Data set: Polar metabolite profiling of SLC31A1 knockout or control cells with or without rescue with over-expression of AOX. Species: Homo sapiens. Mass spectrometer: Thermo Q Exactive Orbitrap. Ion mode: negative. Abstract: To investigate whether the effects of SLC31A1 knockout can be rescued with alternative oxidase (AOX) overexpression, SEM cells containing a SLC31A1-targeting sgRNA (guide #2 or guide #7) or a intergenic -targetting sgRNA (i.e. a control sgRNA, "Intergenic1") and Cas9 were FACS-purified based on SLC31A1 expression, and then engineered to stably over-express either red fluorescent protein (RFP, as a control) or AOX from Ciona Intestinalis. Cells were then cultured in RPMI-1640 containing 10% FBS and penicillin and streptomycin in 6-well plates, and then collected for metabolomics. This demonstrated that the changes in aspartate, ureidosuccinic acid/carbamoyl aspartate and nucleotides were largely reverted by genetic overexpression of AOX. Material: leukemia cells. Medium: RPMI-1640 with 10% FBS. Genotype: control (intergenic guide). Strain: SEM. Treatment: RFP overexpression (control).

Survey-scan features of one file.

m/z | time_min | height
319.068 | 6.97 | 5.3e5
241.021 | 6.97 | 5.2e5
141.019 | 6.97 | 5.0e5
83.014 | 6.97 | 4.1e5
167.005 | 6.97 | 2.9e5
166.015 | 6.97 | 2.2e5
278.013 | 6.97 | 1.9e5
349.078 | 6.97 | 1.9e5
153.991 | 6.97 | 1.8e5
495.063 | 6.97 | 1.7e5
123.015 | 6.97 | 1.5e5
122.007 | 6.97 | 1.4e5
292.011 | 6.97 | 1.1e5
165.067 | 6.97 | 9.1e4
255.051 | 6.97 | 9.1e4
408.047 | 6.97 | 8.1e4
363.058 | 6.97 | 7.9e4
233.067 | 6.97 | 7.9e4
101.061 | 6.97 | 7.5e4
407.064 | 6.97 | 7.4e4
380.987 | 6.99 | 1.2e6
275.041 | 6.99 | 8.2e5
150.002 | 6.99 | 3.8e5
143.035 | 6.99 | 2.6e5
200.057 | 6.99 | 2.4e5
183.988 | 6.99 | 2.0e5
423.059 | 6.99 | 1.9e5
228.997 | 6.99 | 1.9e5
405.068 | 6.99 | 1.8e5
219.015 | 6.99 | 1.6e5
433.063 | 6.99 | 1.4e5
465.069 | 6.99 | 1.4e5
112.012 | 6.99 | 1.3e5
170.010 | 6.99 | 1.1e5
477.069 | 6.99 | 1.0e5
198.986 | 6.99 | 9.2e4
387.058 | 6.99 | 7.8e4
239.020 | 6.99 | 7.5e4
371.063 | 6.99 | 7.3e4
343.068 | 7.01 | 1.4e5
352.016 | 7.01 | 1.0e5
463.080 | 7.01 | 7.7e4
265.057 | 7.01 | 1.2e6
230.011 | 7.01 | 1.1e6
217.036 | 7.01 | 7.3e5
215.020 | 7.01 | 5.3e5
397.042 | 7.01 | 3.6e5
193.036 | 7.01 | 3.2e5
159.030 | 7.01 | 3.1e5
137.025 | 7.01 | 1.7e5
155.035 | 7.01 | 1.4e5
174.041 | 7.01 | 1.3e5
579.002 | 7.01 | 8.6e4
329.052 | 7.01 | 8.3e4
85.030 | 7.04 | 1.1e6
71.014 | 7.04 | 5.7e5
460.078 | 7.04 | 4.8e5
183.030 | 7.04 | 3.2e5
125.024 | 7.04 | 2.7e5
271.046 | 7.04 | 2.2e5
405.029 | 7.04 | 2.1e5
199.025 | 7.04 | 1.9e5
389.091 | 7.04 | 1.8e5
261.074 | 7.04 | 1.7e5
433.081 | 7.04 | 1.5e5
279.073 | 7.04 | 1.1e5
493.064 | 7.04 | 1.1e5
485.078 | 7.04 | 1.0e5
573.092 | 7.04 | 9.2e4
431.065 | 7.04 | 9.0e4
412.959 | 7.04 | 7.9e4
535.112 | 7.04 | 7.6e4
345.065 | 7.04 | 7.2e4
410.057 | 7.04 | 6.9e4
237.125 | 7.06 | 1.3e5
201.041 | 7.06 | 1.1e6
113.024 | 7.06 | 6.1e5
219.051 | 7.06 | 4.3e5
369.003 | 7.06 | 2.7e5
283.265 | 7.06 | 2.2e5
213.041 | 7.06 | 1.5e5
225.041 | 7.06 | 1.4e5
125.995 | 7.06 | 1.0e5
195.030 | 7.06 | 8.4e4
112.004 | 7.06 | 7.8e4
261.175 | 7.06 | 7.8e4
139.040 | 7.06 | 7.2e4
242.029 | 7.08 | 3.6e5
141.020 | 7.09 | 7.3e5
351.012 | 7.09 | 6.7e5
120.070 | 7.09 | 6.2e5
287.058 | 7.09 | 4.4e5
136.041 | 7.09 | 2.6e5
139.005 | 7.09 | 1.3e5
87.045 | 7.09 | 1.3e5
423.079 | 7.09 | 1.1e5
157.087 | 7.09 | 1.0e5
453.089 | 7.11 | 6.7e5
365.037 | 7.11 | 3.2e5
304.038 | 7.11 | 3.1e5
105.015 | 7.11 | 1.7e5
125.007 | 7.11 | 1.6e5
153.990 | 7.11 | 1.5e5
146.025 | 7.11 | 1.5e5
129.056 | 7.11 | 1.1e5
244.055 | 7.11 | 1.1e5
118.015 | 7.11 | 1.0e5
286.062 | 7.11 | 1.0e5
134.007 | 7.11 | 9.2e4
104.991 | 7.11 | 8.5e4
246.006 | 7.11 | 6.8e4
293.052 | 7.13 | 1.6e6
487.095 | 7.13 | 3.5e5
305.033 | 7.14 | 1.2e6
151.061 | 7.14 | 3.6e5
189.022 | 7.14 | 3.2e5
469.084 | 7.14 | 2.5e5
475.070 | 7.14 | 1.6e5
118.030 | 7.14 | 1.5e5
545.113 | 7.14 | 1.3e5
279.036 | 7.14 | 1.2e5
242.177 | 7.14 | 1.0e5
460.902 | 7.14 | 9.7e4
170.046 | 7.14 | 8.5e4
546.115 | 7.14 | 8.4e4
229.959 | 7.14 | 7.9e4
447.076 | 7.14 | 7.7e4
173.046 | 7.14 | 7.1e4
246.062 | 7.14 | 6.6e4
243.051 | 7.16 | 9.7e5
153.020 | 7.16 | 6.5e5
164.989 | 7.16 | 5.2e5
157.124 | 7.16 | 3.6e5
261.076 | 7.16 | 2.4e5
214.036 | 7.16 | 2.3e5
137.036 | 7.16 | 2.2e5
187.098 | 7.16 | 1.7e5
260.054 | 7.16 | 1.4e5
212.003 | 7.16 | 1.3e5
261.043 | 7.16 | 1.2e5
280.983 | 7.16 | 9.7e4
156.030 | 7.16 | 8.3e4
297.047 | 7.19 | 3.1e5
143.108 | 7.19 | 2.4e5
144.030 | 7.19 | 1.5e5
241.036 | 7.19 | 1.4e5
197.996 | 7.19 | 1.4e5
181.015 | 7.19 | 1.2e5
101.061 | 7.19 | 9.4e4
109.029 | 7.19 | 9.4e4
125.002 | 7.19 | 8.0e4
99.020 | 7.19 | 7.2e4
127.004 | 7.21 | 1.0e6
531.117 | 7.21 | 8.3e5
187.025 | 7.21 | 6.5e5
374.079 | 7.21 | 3.9e5
345.084 | 7.21 | 3.7e5
88.988 | 7.21 | 1.7e5
471.100 | 7.21 | 1.3e5
135.986 | 7.21 | 1.0e5
200.986 | 7.21 | 1.0e5
347.026 | 7.21 | 9.4e4
488.098 | 7.21 | 7.5e4
451.073 | 7.21 | 6.8e4
467.068 | 7.21 | 6.7e4
443.014 | 7.21 | 6.6e4
259.046 | 7.24 | 8.5e5
149.046 | 7.24 | 5.6e5
170.994 | 7.24 | 4.5e5
530.120 | 7.24 | 2.3e5
171.139 | 7.24 | 1.5e5
227.202 | 7.24 | 1.2e5
449.057 | 7.24 | 1.1e5
151.994 | 7.24 | 1.1e5
131.016 | 7.24 | 9.4e4
95.014 | 7.24 | 7.8e4
151.051 | 7.24 | 7.4e4
139.040 | 7.24 | 7.3e4
134.025 | 7.24 | 7.2e4
190.094 | 7.26 | 1.6e6
180.067 | 7.26 | 1.6e6
375.075 | 7.26 | 1.4e6
218.036 | 7.26 | 9.1e5
112.988 | 7.26 | 5.6e5
127.040 | 7.26 | 1.8e5
425.058 | 7.26 | 1.8e5
393.068 | 7.26 | 1.5e5
145.051 | 7.26 | 1.3e5
189.091 | 7.26 | 1.2e5
207.034 | 7.26 | 1.1e5
225.004 | 7.26 | 9.7e4
495.100 | 7.26 | 9.2e4
468.101 | 7.26 | 7.8e4
123.056 | 7.26 | 7.2e4
257.031 | 7.28 | 1.6e6
375.076 | 7.28 | 1.1e6
476.086 | 7.28 | 3.2e5
320.044 | 7.28 | 2.2e5
401.057 | 7.28 | 2.1e5
458.903 | 7.28 | 1.5e5
306.036 | 7.28 | 1.4e5
251.041 | 7.28 | 1.2e5
503.086 | 7.28 | 8.8e4
233.048 | 7.29 | 3.8e5
479.085 | 7.29 | 3.1e5
475.090 | 7.29 | 1.4e5
129.092 | 7.29 | 1.1e5
152.036 | 7.29 | 1.0e5
563.109 | 7.29 | 9.6e4
263.058 | 7.29 | 8.9e4
505.104 | 7.29 | 8.1e4
322.048 | 7.29 | 7.7e4
206.031 | 7.31 | 1.4e6
185.987 | 7.31 | 1.2e5
154.996 | 7.31 | 9.6e4
183.000 | 7.34 | 4.3e5
221.031 | 7.34 | 2.3e5
198.986 | 7.34 | 1.2e5
275.002 | 7.34 | 1.1e5
151.994 | 7.34 | 9.8e4
116.983 | 7.34 | 9.6e4
256.023 | 7.34 | 8.9e4
135.945 | 7.34 | 8.5e4
185.046 | 7.34 | 7.5e4
407.064 | 7.34 | 7.1e4
167.035 | 7.34 | 6.6e4
258.034 | 7.36 | 1.9e5
406.044 | 7.36 | 1.6e5
575.108 | 7.36 | 1.3e5
365.994 | 7.36 | 1.5e6
323.044 | 7.36 | 1.9e5
115.076 | 7.36 | 1.6e5
593.119 | 7.36 | 1.3e5
253.002 | 7.36 | 1.2e5
157.014 | 7.36 | 1.2e5
136.994 | 7.36 | 1.0e5
140.035 | 7.36 | 9.6e4
232.052 | 7.36 | 9.4e4
139.005 | 7.36 | 9.1e4
478.090 | 7.36 | 8.9e4
419.065 | 7.36 | 8.9e4
477.091 | 7.36 | 8.5e4
784.155 | 7.36 | 8.5e4
132.030 | 7.36 | 8.0e4
224.003 | 7.36 | 7.7e4
547.113 | 7.36 | 7.7e4
161.046 | 7.36 | 7.6e4
100.987 | 7.36 | 7.1e4
367.990 | 7.36 | 6.9e4
99.009 | 7.39 | 1.3e6
112.988 | 7.39 | 5.7e5
106.996 | 7.39 | 4.2e5
110.025 | 7.39 | 2.8e5
166.054 | 7.39 | 1.8e5
154.003 | 7.39 | 1.5e5
153.031 | 7.39 | 1.4e5
261.076 | 7.39 | 1.1e5
129.031 | 7.39 | 1.1e5
84.009 | 7.39 | 1.0e5
157.087 | 7.39 | 9.4e4
216.015 | 7.41 | 1.5e5
354.069 | 7.41 | 7.9e4
251.998 | 7.41 | 7.6e4
102.020 | 7.44 | 3.3e5
366.997 | 7.44 | 1.9e5
325.998 | 7.44 | 1.5e5
197.996 | 7.44 | 1.3e5
185.112 | 7.44 | 9.0e4
200.986 | 7.44 | 8.5e4
364.054 | 7.46 | 9.8e4
162.041 | 7.46 | 8.8e5
229.036 | 7.46 | 2.7e5
270.946 | 7.46 | 2.0e5
272.944 | 7.46 | 1.8e5
96.977 | 7.46 | 1.6e5
118.015 | 7.46 | 1.3e5
403.062 | 7.46 | 1.2e5
154.996 | 7.46 | 1.2e5
437.074 | 7.46 | 9.3e4
398.059 | 7.46 | 9.0e4
293.068 | 7.46 | 7.7e4
135.045 | 7.46 | 7.3e4
505.065 | 7.46 | 7.2e4
382.064 | 7.48 | 1.8e5
76.970 | 7.49 | 3.7e5
165.020 | 7.49 | 3.2e5
153.990 | 7.49 | 1.4e5
474.087 | 7.49 | 1.2e5
122.007 | 7.49 | 8.5e4
80.917 | 7.49 | 8.1e4
139.005 | 7.49 | 7.4e4
523.075 | 7.49 | 7.2e4
74.025 | 7.51 | 1.9e5
197.977 | 7.51 | 1.3e5
138.002 | 7.54 | 1.5e6
95.980 | 7.54 | 2.2e5
100.040 | 7.54 | 1.1e5
160.025 | 7.54 | 1.1e5
109.041 | 7.54 | 1.1e5
172.958 | 7.54 | 8.9e4
216.052 | 7.54 | 6.7e4
80.965 | 7.57 | 1.2e6
96.009 | 7.57 | 1.4e5
151.996 | 7.57 | 7.8e4
154.048 | 7.57 | 7.0e4
127.999 | 7.59 | 3.2e5
434.084 | 7.59 | 2.2e5
93.035 | 7.59 | 1.7e5
571.077 | 7.59 | 1.1e5
405.086 | 7.59 | 8.2e4
432.084 | 7.61 | 2.5e5
495.081 | 7.61 | 2.1e5
465.070 | 7.61 | 8.6e4
138.002 | 7.62 | 1.5e6
145.014 | 7.62 | 1.2e6
391.089 | 7.62 | 7.3e5
419.085 | 7.62 | 2.9e5
376.050 | 7.62 | 2.5e5
179.056 | 7.62 | 1.8e5
375.057 | 7.62 | 1.7e5
331.049 | 7.62 | 1.7e5
163.031 | 7.62 | 1.5e5
189.052 | 7.62 | 1.3e5
349.059 | 7.62 | 1.2e5
335.063 | 7.62 | 1.2e5
447.077 | 7.62 | 9.8e4
87.045 | 7.62 | 9.0e4
112.999 | 7.62 | 9.0e4
360.094 | 7.62 | 8.2e4
359.043 | 7.62 | 7.1e4
433.080 | 7.64 | 1.1e6
381.049 | 7.64 | 7.5e5
276.041 | 7.64 | 5.0e5
91.022 | 7.64 | 4.0e5
378.049 | 7.64 | 3.8e5
477.070 | 7.64 | 3.6e5
98.025 | 7.64 | 2.0e5
377.053 | 7.64 | 1.7e5
351.075 | 7.64 | 1.7e5
390.049 | 7.64 | 1.5e5
130.051 | 7.64 | 1.3e5
380.065 | 7.64 | 1.3e5
234.062 | 7.64 | 1.1e5
156.002 | 7.64 | 9.8e4
379.069 | 7.64 | 9.0e4
351.038 | 7.64 | 7.9e4
295.886 | 7.64 | 7.7e4
397.009 | 7.64 | 7.4e4
121.041 | 7.64 | 7.0e4
96.970 | 7.67 | 1.2e6
445.100 | 7.67 | 1.5e5
161.036 | 7.67 | 1.5e5
301.057 | 7.67 | 1.3e5
160.025 | 7.67 | 1.2e5
337.078 | 7.67 | 1.1e5
174.041 | 7.67 | 8.7e4
366.970 | 7.67 | 8.4e4
332.044 | 7.67 | 8.4e4
348.039 | 7.67 | 7.2e4
123.056 | 7.67 | 6.7e4
362.042 | 7.69 | 5.4e5
363.075 | 7.69 | 4.2e5
160.992 | 7.69 | 3.8e5
364.041 | 7.69 | 3.3e5
295.068 | 7.69 | 3.1e5
223.046 | 7.69 | 3.1e5
173.046 | 7.69 | 1.6e5
362.079 | 7.69 | 1.3e5
205.036 | 7.69 | 1.2e5
140.035 | 7.69 | 1.0e5
322.981 | 7.69 | 1.0e5
247.995 | 7.69 | 7.9e4
431.065 | 7.69 | 7.8e4
405.048 | 7.69 | 7.2e4
409.080 | 7.69 | 6.9e4
319.068 | 7.71 | 4.7e5
392.093 | 7.71 | 1.1e5
87.009 | 7.72 | 1.0e6
389.073 | 7.72 | 6.2e5
191.056 | 7.72 | 5.7e5
112.988 | 7.72 | 5.0e5
283.068 | 7.72 | 2.4e5
377.035 | 7.72 | 1.9e5
86.025 | 7.72 | 1.8e5
361.058 | 7.72 | 1.4e5
170.010 | 7.72 | 1.0e5
204.052 | 7.72 | 1.0e5
367.089 | 7.72 | 9.2e4
229.959 | 7.72 | 9.0e4
420.087 | 7.72 | 8.8e4
155.035 | 7.72 | 8.6e4
475.054 | 7.72 | 8.4e4
327.048 | 7.72 | 8.0e4
476.074 | 7.72 | 8.0e4
309.083 | 7.72 | 6.7e4
449.075 | 7.74 | 1.7e5
395.064 | 7.74 | 1.4e5
345.028 | 7.74 | 1.2e5
228.994 | 7.74 | 1.3e6
331.068 | 7.74 | 7.0e5
